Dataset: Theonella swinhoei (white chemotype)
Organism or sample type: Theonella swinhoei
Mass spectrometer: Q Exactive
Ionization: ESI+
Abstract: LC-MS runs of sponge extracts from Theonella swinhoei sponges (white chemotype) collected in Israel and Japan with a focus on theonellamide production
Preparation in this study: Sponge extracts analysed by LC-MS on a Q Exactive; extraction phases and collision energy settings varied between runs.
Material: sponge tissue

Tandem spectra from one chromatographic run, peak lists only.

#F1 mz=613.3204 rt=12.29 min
62.966 <5>
89.060 <39>
92.112 <23>
133.086 <8>
185.099 <6>
424.977 <7>
463.287 <27>
613.321 <100>

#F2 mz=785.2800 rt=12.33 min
166.078 <11>
181.101 <32>
194.072 <7>
206.111 <7>
209.096 <100>
210.099 <7>
226.123 <16>
258.141 <7>
365.947 <7>
724.087 <7>

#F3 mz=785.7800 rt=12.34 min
120.080 <7>
165.070 <6>
179.878 <8>
181.101 <15>
209.096 <100>
210.100 <14>
754.482 <9>

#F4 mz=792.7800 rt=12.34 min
118.010 <4>
120.081 <5>
166.077 <7>
173.021 <5>
181.101 <42>
209.096 <100>
261.037 <10>
335.073 <18>
353.306 <11>

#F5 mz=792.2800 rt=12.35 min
130.904 <5>
157.195 <6>
181.101 <38>
209.096 <100>
226.122 <16>
273.128 <7>
311.263 <9>
335.073 <20>
353.307 <9>

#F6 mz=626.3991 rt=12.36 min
60.081 <4>
92.112 <10>
299.258 <4>
523.336 <4>
538.255 <14>
539.258 <5>
582.407 <100>
583.410 <44>
584.414 <24>
626.396 <13>

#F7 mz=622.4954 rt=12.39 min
73.029 <4>
184.073 <7>
519.432 <38>
520.435 <15>
563.423 <3>
578.504 <100>
579.508 <48>
580.506 <9>

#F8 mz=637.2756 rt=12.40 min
104.107 <6>
155.010 <6>
171.788 <6>
184.073 <9>
311.258 <100>
312.261 <25>
313.273 <30>
533.446 <38>
535.041 <6>
594.405 <12>

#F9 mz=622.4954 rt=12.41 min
92.113 <5>
184.073 <8>
299.257 <17>
519.431 <40>
520.431 <17>
538.256 <18>
565.243 <8>
578.503 <100>
579.508 <51>
580.509 <13>

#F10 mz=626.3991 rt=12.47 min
185.099 <13>
523.335 <8>
538.257 <21>
539.262 <8>
565.245 <9>
566.245 <7>
582.407 <100>
583.412 <47>
584.414 <12>
626.399 <11>

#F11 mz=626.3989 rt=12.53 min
92.112 <8>
185.098 <9>
299.257 <10>
523.336 <9>
538.257 <18>
566.251 <5>
582.408 <100>
583.412 <56>
584.414 <14>
626.400 <10>

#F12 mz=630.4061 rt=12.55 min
89.060 <7>
133.086 <10>
199.133 <100>
216.123 <13>
247.943 <5>
324.932 <6>
473.667 <7>
509.773 <7>
584.412 <35>
585.418 <11>

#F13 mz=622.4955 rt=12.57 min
184.073 <6>
519.431 <31>
520.434 <14>
578.504 <100>
579.507 <41>
580.510 <7>

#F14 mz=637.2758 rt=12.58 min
155.010 <9>
184.073 <28>
212.159 <5>
221.266 <5>
311.258 <100>
312.261 <24>
313.275 <21>
533.448 <46>
534.445 <8>
594.407 <30>

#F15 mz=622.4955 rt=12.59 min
184.074 <6>
299.257 <13>
519.431 <38>
520.434 <19>
538.257 <27>
565.246 <10>
578.504 <100>
579.507 <53>
580.512 <13>
582.406 <3>

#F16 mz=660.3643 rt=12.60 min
89.060 <28>
133.086 <11>
184.073 <25>
231.044 <34>
233.043 <100>
234.049 <8>
235.042 <10>
277.032 <16>
387.052 <7>
403.070 <8>

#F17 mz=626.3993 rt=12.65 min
185.098 <8>
299.259 <9>
523.335 <8>
538.257 <22>
539.260 <8>
565.240 <7>
582.408 <100>
583.411 <48>
584.414 <19>
626.398 <9>

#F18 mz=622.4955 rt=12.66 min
185.098 <9>
299.258 <11>
519.431 <27>
520.435 <15>
538.256 <23>
565.239 <12>
578.504 <63>
579.507 <41>
580.511 <14>
582.408 <100>

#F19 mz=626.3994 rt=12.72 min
184.091 <7>
185.098 <12>
299.257 <9>
538.257 <15>
539.259 <10>
582.408 <100>
583.411 <49>
584.415 <26>
585.418 <6>
626.397 <7>

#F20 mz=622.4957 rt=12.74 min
184.073 <6>
519.431 <30>
520.434 <14>
563.419 <5>
578.505 <100>
579.508 <46>
580.510 <10>

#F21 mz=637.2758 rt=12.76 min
96.132 <6>
133.085 <6>
155.011 <7>
184.073 <32>
311.258 <100>
312.261 <21>
313.271 <23>
533.444 <50>
534.450 <28>
594.409 <30>

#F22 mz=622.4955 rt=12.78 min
184.073 <7>
299.258 <11>
519.430 <36>
520.433 <12>
521.251 <5>
538.257 <24>
565.240 <10>
578.505 <100>
579.508 <53>
580.509 <11>

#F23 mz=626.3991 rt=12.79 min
184.090 <7>
185.098 <16>
523.332 <4>
524.336 <4>
539.260 <4>
582.408 <100>
583.411 <55>
584.417 <38>
585.417 <11>
626.400 <8>

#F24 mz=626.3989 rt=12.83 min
184.090 <7>
185.097 <9>
299.256 <8>
523.335 <6>
538.257 <14>
539.260 <8>
582.409 <100>
583.412 <46>
584.417 <20>
626.398 <10>

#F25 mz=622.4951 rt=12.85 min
185.099 <8>
299.258 <10>
519.430 <23>
520.435 <16>
523.336 <8>
538.256 <21>
578.504 <58>
579.508 <36>
580.507 <10>
582.408 <100>

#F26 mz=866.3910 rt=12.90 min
92.113 <7>
209.096 <6>
595.288 <14>
620.299 <100>
621.302 <59>
622.308 <4>
746.316 <6>
779.315 <15>
822.401 <22>
823.401 <7>

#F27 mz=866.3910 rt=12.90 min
595.289 <21>
596.292 <6>
620.298 <100>
621.301 <62>
622.305 <14>
651.319 <7>
745.318 <13>
779.319 <14>
822.403 <22>
823.401 <8>

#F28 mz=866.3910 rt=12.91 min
92.106 <20>
595.286 <9>
596.295 <7>
620.299 <100>
621.303 <57>
622.303 <15>
651.315 <7>
779.320 <16>
780.329 <8>
823.407 <6>

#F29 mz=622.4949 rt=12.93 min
104.107 <3>
184.073 <8>
519.430 <38>
520.434 <15>
563.419 <4>
576.487 <4>
577.490 <3>
578.504 <100>
579.508 <48>
580.510 <11>

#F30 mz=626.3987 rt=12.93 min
184.090 <7>
185.098 <11>
523.334 <7>
538.259 <12>
539.260 <9>
582.408 <100>
583.411 <46>
584.417 <25>
585.422 <6>
626.396 <8>

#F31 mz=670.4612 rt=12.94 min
61.955 <6>
152.192 <8>
184.073 <14>
233.042 <10>
240.171 <7>
527.820 <8>
626.470 <100>
627.474 <58>
628.471 <14>
650.616 <9>

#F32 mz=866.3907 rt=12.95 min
76.969 <6>
104.107 <10>
220.849 <8>
255.044 <8>
620.297 <48>
621.301 <100>
622.306 <30>
823.401 <17>

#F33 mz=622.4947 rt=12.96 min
184.073 <7>
299.258 <11>
519.431 <35>
520.433 <16>
521.255 <6>
538.256 <27>
565.243 <11>
578.504 <100>
579.507 <50>
580.511 <14>

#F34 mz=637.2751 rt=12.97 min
92.106 <11>
104.107 <9>
184.073 <29>
311.257 <100>
312.261 <19>
313.273 <30>
533.447 <69>
534.450 <27>
535.454 <8>
594.403 <34>

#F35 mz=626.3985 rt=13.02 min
127.033 <7>
184.090 <6>
185.098 <11>
523.334 <6>
539.256 <5>
582.408 <100>
583.411 <51>
584.417 <31>
585.419 <11>
626.391 <9>

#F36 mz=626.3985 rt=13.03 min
185.098 <10>
523.333 <8>
538.257 <15>
539.259 <7>
565.244 <8>
566.249 <5>
582.408 <100>
583.412 <44>
584.418 <24>
626.394 <9>

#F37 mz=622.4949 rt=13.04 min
185.098 <8>
519.430 <26>
520.432 <11>
538.258 <19>
539.260 <6>
565.243 <8>
578.504 <50>
579.508 <30>
580.509 <8>
582.408 <100>

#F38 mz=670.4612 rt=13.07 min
60.082 <5>
100.062 <5>
104.107 <8>
119.885 <5>
184.074 <12>
197.898 <5>
626.471 <100>
627.476 <46>
628.465 <10>
641.533 <7>

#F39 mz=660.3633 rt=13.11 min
89.060 <8>
133.086 <6>
184.073 <16>
233.043 <100>
234.049 <28>
235.042 <8>
277.032 <21>
278.038 <5>
617.371 <6>
660.365 <7>

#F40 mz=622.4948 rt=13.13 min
184.073 <5>
519.431 <33>
520.433 <12>
521.435 <4>
563.419 <4>
576.484 <3>
578.504 <100>
579.507 <47>
580.510 <11>

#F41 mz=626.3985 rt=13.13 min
184.090 <6>
185.098 <11>
523.336 <6>
538.260 <12>
539.261 <6>
565.248 <6>
582.408 <100>
583.412 <49>
584.418 <29>
585.424 <10>

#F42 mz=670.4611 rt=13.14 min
50.056 <4>
104.107 <8>
184.073 <10>
233.044 <7>
626.470 <100>
627.478 <43>
628.473 <10>

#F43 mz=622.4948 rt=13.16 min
299.258 <11>
519.431 <44>
520.435 <19>
521.254 <8>
538.258 <25>
565.244 <13>
578.504 <100>
579.508 <52>
580.511 <13>
582.412 <7>

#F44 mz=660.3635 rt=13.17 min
89.060 <15>
92.113 <7>
184.073 <7>
231.044 <30>
233.042 <100>
234.049 <24>
235.042 <8>
275.035 <6>
277.032 <33>
616.372 <6>

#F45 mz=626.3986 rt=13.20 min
60.081 <4>
184.090 <8>
185.098 <11>
523.334 <6>
539.265 <7>
582.408 <100>
583.411 <49>
584.415 <33>
585.422 <13>
626.396 <8>

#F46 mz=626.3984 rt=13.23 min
185.098 <10>
299.259 <5>
523.334 <7>
538.257 <16>
539.259 <8>
565.245 <8>
582.408 <100>
583.411 <43>
584.419 <21>
626.397 <9>

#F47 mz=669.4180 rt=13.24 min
104.107 <6>
107.086 <3>
183.139 <4>
184.073 <15>
513.341 <19>
562.514 <4>
567.398 <13>
626.471 <100>
627.477 <38>
669.417 <65>

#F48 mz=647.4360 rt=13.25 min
183.139 <10>
184.074 <35>
191.048 <67>
192.057 <24>
223.169 <14>
545.312 <23>
558.408 <12>
561.310 <100>
562.313 <34>
645.479 <10>

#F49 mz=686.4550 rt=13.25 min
127.033 <7>
155.052 <8>
184.073 <8>
229.786 <7>
282.276 <6>
528.140 <7>
642.465 <100>
643.475 <47>
644.464 <12>

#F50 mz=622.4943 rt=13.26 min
185.098 <7>
519.431 <21>
520.433 <11>
538.257 <19>
539.260 <7>
565.244 <9>
578.504 <51>
579.508 <26>
581.275 <6>
582.408 <100>

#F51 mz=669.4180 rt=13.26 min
104.107 <7>
184.074 <19>
233.042 <8>
489.005 <5>
558.339 <5>
567.398 <8>
626.473 <100>
627.472 <44>
628.472 <9>
669.420 <38>

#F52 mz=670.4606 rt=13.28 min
92.105 <11>
104.108 <5>
184.073 <7>
311.808 <4>
567.397 <7>
626.470 <100>
627.474 <40>
628.468 <8>
635.917 <5>
649.141 <5>

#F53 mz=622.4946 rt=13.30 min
184.073 <7>
519.430 <37>
520.433 <14>
563.423 <5>
576.488 <3>
578.504 <100>
579.507 <47>
580.418 <3>
580.511 <8>

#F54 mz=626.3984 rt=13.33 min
104.107 <6>
127.032 <10>
185.098 <9>
477.304 <4>
507.344 <4>
540.264 <8>
583.411 <100>
584.418 <74>
585.425 <25>
586.425 <10>

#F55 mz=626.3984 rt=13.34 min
184.090 <7>
185.098 <13>
523.332 <7>
538.257 <14>
539.259 <10>
582.408 <100>
583.411 <49>
584.417 <29>
585.420 <10>
626.396 <11>

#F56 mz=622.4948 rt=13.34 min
184.073 <8>
519.431 <39>
520.434 <14>
521.255 <8>
538.257 <31>
565.245 <13>
578.504 <100>
579.507 <45>
580.510 <10>
581.275 <7>

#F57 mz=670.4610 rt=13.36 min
92.106 <17>
104.108 <5>
153.146 <5>
184.074 <7>
233.044 <8>
567.393 <21>
568.401 <6>
626.470 <100>
627.475 <60>
628.466 <17>

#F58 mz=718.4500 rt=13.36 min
132.031 <3>
180.823 <3>
184.074 <5>
230.738 <4>
393.850 <3>
459.409 <3>
673.439 <4>
674.454 <100>
675.457 <49>
676.451 <18>

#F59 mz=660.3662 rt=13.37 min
89.060 <16>
92.113 <7>
133.086 <7>
184.073 <18>
231.043 <32>
233.042 <100>
234.049 <21>
235.044 <13>
277.031 <27>
539.333 <26>

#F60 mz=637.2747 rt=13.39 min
92.105 <9>
155.010 <8>
184.073 <46>
311.257 <100>
312.261 <17>
313.273 <11>
533.448 <74>
534.449 <35>
592.482 <11>
594.405 <37>
